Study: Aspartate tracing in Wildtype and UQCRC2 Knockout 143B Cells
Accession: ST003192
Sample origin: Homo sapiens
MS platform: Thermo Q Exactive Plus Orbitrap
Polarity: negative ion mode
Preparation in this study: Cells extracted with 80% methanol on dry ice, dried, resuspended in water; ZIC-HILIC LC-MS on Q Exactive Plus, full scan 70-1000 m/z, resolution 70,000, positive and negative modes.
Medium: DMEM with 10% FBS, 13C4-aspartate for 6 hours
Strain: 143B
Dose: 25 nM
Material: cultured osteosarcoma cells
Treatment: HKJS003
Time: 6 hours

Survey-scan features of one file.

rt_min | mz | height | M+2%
5.49 | 76.968 | 3.4e5 | -
5.52 | 89.023 | 1.4e7 | -
5.54 | 143.070 | 3.0e5 | -
5.64 | 106.040 | 7.2e5 | -
5.68 | 217.082 | 1.8e6 | -
5.68 | 237.091 | 3.2e5 | -
5.71 | 143.106 | 1.4e6 | -
5.71 | 150.016 | 3.1e5 | -
5.76 | 101.059 | 3.2e5 | -
5.78 | 128.034 | 2.1e7 | 1
5.80 | 129.054 | 2.9e5 | -
5.83 | 148.042 | 8.8e5 | 6
5.83 | 279.059 | 5.1e5 | -
5.83 | 339.122 | 2.9e5 | 2
5.85 | 143.106 | 1.4e6 | -
5.85 | 121.028 | 9.1e5 | -
5.85 | 146.965 | 5.2e5 | -
5.85 | 213.012 | 5.1e5 | -
5.90 | 129.091 | 1.8e6 | -
5.90 | 123.044 | 8.9e5 | -
5.90 | 208.027 | 4.6e5 | -
5.93 | 203.082 | 2.0e6 | -
5.97 | 93.033 | 3.4e6 | -
5.97 | 94.979 | 9.0e5 | -
5.97 | 187.071 | 4.6e5 | -
6.07 | 94.979 | 1.1e6 | -
6.12 | 74.023 | 3.5e5 | -
6.14 | 146.045 | 3.4e6 | -
6.14 | 116.034 | 3.5e5 | -
6.17 | 129.091 | 1.8e6 | -
6.17 | 123.044 | 8.7e5 | -
6.17 | 98.023 | 2.8e5 | -
6.19 | 93.033 | 3.4e6 | -
6.19 | 106.040 | 1.1e6 | -
6.19 | 76.968 | 4.9e5 | -
6.19 | 107.035 | 3.1e5 | -
6.19 | 129.054 | 3.0e5 | -
6.19 | 121.039 | 2.7e5 | -
6.31 | 76.968 | 5.7e5 | -
6.34 | 94.979 | 1.4e6 | -
6.51 | 121.028 | 8.8e5 | -
6.53 | 123.044 | 8.4e5 | -
6.56 | 129.091 | 1.7e6 | -
6.56 | 94.979 | 1.5e6 | -
6.56 | 172.957 | 5.9e5 | -
6.58 | 154.946 | 3.8e5 | -
6.60 | 116.070 | 4.6e6 | -
6.63 | 129.091 | 1.8e6 | -
6.63 | 121.028 | 8.6e5 | -
6.70 | 151.025 | 5.4e5 | -
6.80 | 76.968 | 6.0e5 | -
6.82 | 129.091 | 1.6e6 | -
6.82 | 121.028 | 8.6e5 | -
6.85 | 123.044 | 8.5e5 | -
6.87 | 116.070 | 1.4e6 | -
6.87 | 114.055 | 4.9e5 | -
6.90 | 121.028 | 8.4e5 | -
6.99 | 121.028 | 8.4e5 | -
6.99 | 170.996 | 3.0e5 | -
6.99 | 194.905 | 2.7e5 | -
7.02 | 180.065 | 9.1e6 | -
7.02 | 93.033 | 3.4e6 | -
7.02 | 129.091 | 1.7e6 | -
7.02 | 383.122 | 1.5e6 | 3
7.02 | 106.040 | 1.1e6 | 4
7.02 | 391.154 | 1.0e6 | 4
7.02 | 123.044 | 9.0e5 | -
7.02 | 202.047 | 6.5e5 | -
7.02 | 354.031 | 5.5e5 | 5
7.02 | 107.035 | 4.0e5 | -
7.02 | 121.039 | 2.8e5 | -
7.04 | 399.096 | 3.4e5 | 6
7.04 | 143.070 | 3.1e5 | -
7.11 | 123.044 | 8.4e5 | -
7.11 | 212.022 | 6.5e5 | 6
7.11 | 76.968 | 5.2e5 | -
7.16 | 129.054 | 2.7e5 | -
7.19 | 76.968 | 5.4e5 | -
7.28 | 94.979 | 1.5e6 | -
7.28 | 116.070 | 1.0e6 | -
7.35 | 129.091 | 1.8e6 | -
7.35 | 123.044 | 9.0e5 | -
7.40 | 89.023 | 6.7e5 | -
7.43 | 143.106 | 1.2e6 | -
7.43 | 121.028 | 8.7e5 | -
7.45 | 135.028 | 2.5e6 | -
7.50 | 367.104 | 3.2e5 | -
7.57 | 245.043 | 1.9e6 | 2
7.57 | 76.968 | 5.9e5 | -
7.57 | 91.021 | 2.7e5 | -
7.57 | 121.039 | 2.7e5 | -
7.60 | 143.070 | 3.2e5 | -
7.65 | 116.927 | 4.5e5 | -
7.67 | 94.979 | 1.4e6 | -
7.70 | 89.023 | 5.6e5 | -
7.70 | 76.968 | 5.4e5 | -
7.72 | 181.071 | 1.9e6 | 1
7.72 | 129.091 | 1.8e6 | -
7.72 | 123.044 | 8.9e5 | -
7.74 | 101.059 | 3.1e5 | -
7.79 | 132.866 | 3.0e5 | -
7.82 | 208.934 | 4.2e5 | -
7.84 | 123.044 | 8.5e5 | -
7.84 | 197.807 | 5.3e5 | -
7.86 | 217.047 | 2.2e6 | 36
7.86 | 136.890 | 4.7e5 | -
7.89 | 128.034 | 7.0e5 | -
7.89 | 165.039 | 4.7e5 | -
7.89 | 664.117 | 3.0e5 | -
7.91 | 89.023 | 5.5e5 | -
7.91 | 132.866 | 3.9e5 | -
7.96 | 171.005 | 3.9e6 | -
7.96 | 308.098 | 1.5e6 | -
7.96 | 318.095 | 1.1e6 | 2
7.96 | 197.021 | 9.9e5 | -
7.96 | 119.053 | 4.0e5 | -
7.96 | 275.054 | 3.6e5 | 31
7.96 | 256.095 | 1.2e6 | 1
7.96 | 549.174 | 5.4e5 | -
7.98 | 78.957 | 4.8e5 | -
8.01 | 74.023 | 1.1e6 | -
8.06 | 118.050 | 1.2e7 | -
8.06 | 242.079 | 1.1e7 | 1
8.06 | 292.072 | 5.3e6 | 34
8.06 | 88.039 | 4.1e5 | -
8.08 | 106.040 | 3.4e5 | -
8.13 | 347.074 | 6.7e5 | 37
8.15 | 215.032 | 2.2e7 | 35
8.15 | 162.841 | 1.0e6 | -
8.15 | 246.056 | 4.6e5 | -
8.15 | 162.838 | 3.8e5 | -
8.15 | 130.061 | 3.6e5 | -
8.15 | 92.926 | 3.2e5 | -
8.18 | 195.050 | 2.3e6 | -
8.18 | 154.061 | 2.0e6 | -
8.18 | 88.039 | 1.1e6 | -
8.18 | 164.838 | 1.0e6 | -
8.18 | 96.968 | 8.8e5 | -
8.18 | 168.042 | 7.3e5 | -
8.18 | 208.934 | 5.2e5 | -
8.18 | 165.836 | 5.2e5 | -
8.18 | 163.839 | 5.0e5 | -
8.18 | 166.834 | 4.4e5 | -
8.18 | 130.050 | 3.0e5 | -
8.20 | 307.114 | 4.0e5 | -
8.20 | 346.055 | 5.7e5 | -
8.20 | 576.030 | 5.0e5 | -
8.20 | 698.078 | 4.0e5 | 33
8.25 | 115.075 | 8.7e5 | -
8.25 | 132.866 | 4.4e5 | -
8.25 | 540.053 | 2.2e6 | 4
8.27 | 80.915 | 6.1e5 | -
8.27 | 78.917 | 5.4e5 | -
8.27 | 136.890 | 4.6e5 | -
8.27 | 160.841 | 3.9e5 | -
8.30 | 89.023 | 4.3e5 | -
8.32 | 134.893 | 1.6e6 | -
8.32 | 662.101 | 8.5e5 | -
8.32 | 218.066 | 6.7e5 | -
8.32 | 195.810 | 4.5e5 | -
8.34 | 203.019 | 7.0e5 | -
8.34 | 145.054 | 5.0e5 | -
8.37 | 139.983 | 7.9e5 | -
8.37 | 101.071 | 3.6e5 | -
8.39 | 145.060 | 7.6e7 | 1
8.39 | 127.050 | 8.2e6 | -
8.39 | 146.064 | 4.5e6 | -
8.39 | 109.039 | 6.4e5 | -
8.39 | 146.058 | 6.2e5 | -
8.39 | 325.125 | 5.4e5 | -
8.39 | 367.104 | 4.3e5 | -
8.39 | 125.034 | 3.7e5 | -
8.40 | 313.112 | 9.1e5 | 2
8.40 | 459.169 | 4.2e5 | -
8.41 | 130.086 | 6.5e5 | -
8.44 | 292.058 | 4.9e5 | 6
8.44 | 116.070 | 3.4e5 | -
8.44 | 129.037 | 3.4e5 | -
8.44 | 487.177 | 3.0e5 | 4
8.46 | 89.023 | 4.8e5 | -
8.49 | 124.006 | 3.0e7 | 4
8.49 | 79.956 | 9.8e5 | -
8.51 | 115.075 | 1.4e6 | -
8.51 | 466.123 | 1.3e6 | 4
8.51 | 271.004 | 8.4e5 | -
8.51 | 249.021 | 4.4e5 | -
8.51 | 231.061 | 1.3e6 | -
8.56 | 188.055 | 1.8e7 | 1
8.56 | 144.065 | 8.2e5 | -
8.56 | 170.045 | 7.3e5 | -
8.56 | 166.053 | 4.5e5 | -
8.56 | 191.065 | 4.4e5 | -
8.56 | 102.055 | 3.4e5 | -
8.56 | 341.108 | 4.2e5 | -
8.58 | 431.090 | 5.1e6 | 8
8.58 | 261.072 | 7.7e5 | -
8.60 | 130.086 | 7.2e5 | -
8.60 | 78.957 | 5.7e5 | -
8.60 | 89.023 | 4.7e5 | -
8.60 | 116.070 | 4.6e5 | -
8.63 | 144.065 | 7.3e5 | -
8.63 | 129.054 | 2.8e5 | -
8.65 | 96.968 | 3.4e6 | -
8.65 | 121.028 | 8.9e5 | -
8.68 | 94.979 | 1.0e6 | -
8.68 | 306.061 | 3.0e5 | -
8.70 | 78.957 | 4.6e6 | -
8.70 | 306.076 | 4.4e7 | 4
8.70 | 272.088 | 1.5e6 | -
8.70 | 309.086 | 9.9e5 | -
8.72 | 104.034 | 5.6e5 | -
8.72 | 288.065 | 4.3e5 | 5
8.73 | 254.078 | 2.7e5 | -
8.75 | 106.040 | 9.0e5 | -
8.77 | 168.042 | 3.6e6 | -
8.77 | 218.034 | 9.4e5 | -
8.77 | 280.035 | 4.5e5 | -
8.77 | 74.023 | 3.9e5 | -
8.79 | 182.057 | 6.6e6 | -
8.79 | 78.957 | 6.5e6 | -
8.79 | 244.058 | 2.7e6 | -
8.79 | 115.075 | 1.5e6 | -
8.79 | 95.960 | 6.2e5 | -
8.79 | 152.010 | 4.7e5 | -
8.79 | 131.044 | 2.9e5 | -
8.82 | 102.055 | 7.3e6 | -
8.82 | 130.049 | 2.2e6 | -
8.82 | 214.048 | 1.0e6 | -
8.82 | 122.984 | 8.3e5 | -
8.82 | 89.023 | 4.7e5 | -
8.82 | 220.032 | 3.4e5 | -
8.82 | 156.029 | 3.2e5 | -
8.84 | 104.034 | 9.3e5 | -
8.84 | 228.063 | 3.8e5 | -
8.87 | 149.054 | 2.3e6 | -
8.87 | 114.018 | 8.6e5 | -
8.87 | 130.086 | 7.4e5 | -
8.87 | 329.111 | 5.4e5 | -
8.87 | 147.042 | 3.2e5 | -
8.89 | 146.044 | 7.0e7 | 1
8.89 | 128.034 | 1.4e7 | -
8.89 | 102.055 | 8.4e6 | 1
8.89 | 178.053 | 4.2e6 | -
8.89 | 88.039 | 1.2e6 | -
8.89 | 123.901 | 3.3e5 | -
8.89 | 112.039 | 2.8e5 | -
8.91 | 174.039 | 3.5e7 | 1
8.91 | 78.957 | 4.0e6 | -
8.91 | 123.044 | 8.6e5 | -
8.94 | 143.106 | 1.2e6 | -
8.94 | 156.029 | 4.7e5 | -
8.94 | 131.044 | 4.4e5 | -
8.94 | 177.050 | 3.8e5 | -
8.96 | 114.018 | 9.0e5 | -
8.96 | 131.081 | 6.5e5 | -
8.96 | 133.060 | 3.0e5 | -
8.98 | 88.039 | 2.3e6 | -
8.98 | 129.091 | 1.7e6 | -
8.98 | 89.023 | 4.5e5 | -
8.98 | 166.053 | 4.5e5 | -
8.98 | 315.080 | 3.7e5 | -
8.98 | 101.023 | 2.8e5 | -
9.03 | 123.044 | 8.8e5 | -
9.03 | 115.002 | 6.8e5 | -
9.03 | 174.087 | 3.1e5 | -
9.06 | 132.029 | 1.8e7 | 2
9.06 | 136.042 | 9.1e6 | -
9.06 | 135.039 | 5.7e5 | -
9.06 | 119.016 | 2.7e5 | -
9.08 | 91.049 | 1.1e6 | -
9.10 | 94.979 | 1.2e6 | -
9.10 | 426.022 | 9.1e5 | 3
9.13 | 171.005 | 6.8e5 | -
9.15 | 121.028 | 9.1e5 | -
9.22 | 106.040 | 5.5e5 | -
9.22 | 121.039 | 2.7e5 | -
9.25 | 210.028 | 7.9e5 | -
9.25 | 121.028 | 7.9e5 | -
9.27 | 606.074 | 1.2e7 | 7
9.27 | 78.958 | 1.7e6 | -
9.27 | 609.083 | 1.6e6 | 5
9.27 | 613.139 | 4.6e5 | -
9.32 | 123.044 | 8.4e5 | -
9.34 | 78.958 | 1.6e6 | -
9.34 | 166.053 | 5.1e5 | -
9.37 | 338.988 | 1.0e6 | 3
9.37 | 398.955 | 2.9e5 | -
9.39 | 168.989 | 1.5e6 | -
9.39 | 121.028 | 8.3e5 | -
9.39 | 129.018 | 5.7e5 | -
9.42 | 147.029 | 1.8e6 | -
9.42 | 117.018 | 1.2e6 | -
9.42 | 246.967 | 3.9e5 | -
9.42 | 476.074 | 3.7e5 | 3
9.44 | 166.053 | 5.9e5 | -
9.44 | 76.968 | 5.0e5 | -
9.49 | 143.070 | 3.4e5 | -
9.51 | 121.028 | 9.2e5 | -
9.51 | 146.045 | 6.9e5 | -
9.51 | 106.040 | 5.6e5 | -
9.51 | 275.125 | 4.0e5 | -
9.54 | 94.979 | 1.4e6 | -
9.54 | 76.968 | 5.3e5 | -
9.56 | 116.927 | 3.8e5 | -
9.56 | 143.070 | 3.2e5 | -
9.59 | 130.086 | 7.8e5 | -
9.59 | 173.008 | 4.1e5 | -
9.59 | 194.905 | 3.8e5 | -
9.61 | 145.013 | 1.5e6 | -
9.61 | 78.957 | 1.4e6 | -
9.61 | 101.023 | 1.3e6 | -
9.64 | 96.968 | 3.6e6 | -
9.66 | 229.011 | 7.7e5 | -
9.71 | 334.879 | 7.7e5 | -
9.71 | 412.869 | 3.4e5 | -
9.73 | 78.958 | 1.7e7 | -
9.73 | 115.075 | 1.6e6 | -
9.76 | 96.968 | 2.4e7 | -
9.76 | 123.044 | 9.4e5 | -
9.76 | 314.905 | 4.0e5 | -
9.76 | 216.928 | 3.6e5 | -
9.78 | 292.923 | 1.5e6 | -
9.78 | 259.022 | 4.0e5 | -
9.81 | 96.968 | 2.6e7 | 1
9.81 | 194.945 | 1.2e7 | -
9.81 | 176.935 | 1.1e7 | 1
9.81 | 158.924 | 1.3e6 | -
9.81 | 128.034 | 6.9e5 | -
9.83 | 78.958 | 1.9e7 | -
9.83 | 414.845 | 4.3e6 | 2
9.83 | 512.822 | 1.7e6 | 5
9.83 | 221.059 | 1.0e6 | 5
9.83 | 390.900 | 4.5e5 | -
9.83 | 316.868 | 2.7e5 | -
9.83 | 610.799 | 3.0e5 | -
9.85 | 129.091 | 1.9e6 | -
9.85 | 168.989 | 1.7e6 | -
9.85 | 143.106 | 1.3e6 | -
9.85 | 333.059 | 3.7e5 | 3
9.88 | 78.958 | 1.5e7 | -
9.88 | 129.054 | 3.0e5 | -
9.93 | 115.002 | 3.5e6 | -
9.93 | 130.086 | 9.6e5 | -
9.93 | 121.028 | 9.5e5 | -
9.93 | 128.034 | 8.5e5 | -
9.93 | 116.070 | 4.5e5 | -
9.93 | 136.023 | 3.8e5 | -
9.95 | 115.075 | 1.7e6 | -
9.95 | 143.070 | 3.3e5 | -
9.95 | 121.039 | 3.0e5 | -
9.97 | 133.013 | 2.6e7 | 2
9.97 | 137.026 | 4.3e6 | -
9.97 | 123.044 | 9.3e5 | -
9.97 | 119.016 | 6.0e5 | -
10.00 | 128.034 | 7.5e5 | -
10.00 | 136.023 | 4.5e5 | -
10.00 | 182.996 | 4.0e5 | -
10.00 | 71.012 | 3.1e5 | -
10.00 | 91.021 | 2.8e5 | -
10.05 | 505.988 | 3.0e6 | 4
10.05 | 89.023 | 6.6e5 | -
10.07 | 130.086 | 7.6e5 | -
10.10 | 78.958 | 5.5e6 | -
10.10 | 179.055 | 2.6e6 | -
10.10 | 161.044 | 3.3e5 | -
10.12 | 184.000 | 1.1e6 | -
10.12 | 254.913 | 8.2e5 | -
10.12 | 236.902 | 8.1e5 | -
10.12 | 311.168 | 3.7e5 | 2
10.14 | 128.034 | 7.2e5 | -
10.14 | 106.040 | 5.4e5 | -
10.14 | 325.184 | 4.7e5 | -
10.14 | 101.023 | 2.7e5 | -
10.17 | 565.047 | 8.3e6 | 6
10.17 | 402.994 | 7.4e5 | 5
10.17 | 568.057 | 1.2e6 | -
10.19 | 178.883 | 5.2e5 | -
10.22 | 196.894 | 1.1e6 | -
10.24 | 130.086 | 7.8e5 | -
10.24 | 189.051 | 4.4e5 | -
10.24 | 116.927 | 3.0e5 | -
10.24 | 121.039 | 2.9e5 | -
10.29 | 89.023 | 4.3e5 | -
10.31 | 94.979 | 9.6e5 | -
10.34 | 184.984 | 5.2e5 | -
10.34 | 425.080 | 3.1e5 | -
10.34 | 132.029 | 2.7e5 | -
10.39 | 259.022 | 1.0e6 | -
10.39 | 123.901 | 3.0e5 | -
10.42 | 303.083 | 1.8e6 | 3
10.42 | 285.072 | 1.3e6 | 2
10.44 | 401.060 | 4.4e5 | 4
10.44 | 132.029 | 4.1e5 | -
10.44 | 89.023 | 3.8e5 | -
10.46 | 175.035 | 3.5e5 | -
10.49 | 275.088 | 3.6e5 | -
10.53 | 106.040 | 7.0e5 | -
10.53 | 89.023 | 4.0e5 | -
10.53 | 107.035 | 2.9e5 | -
10.56 | 78.957 | 2.0e6 | -
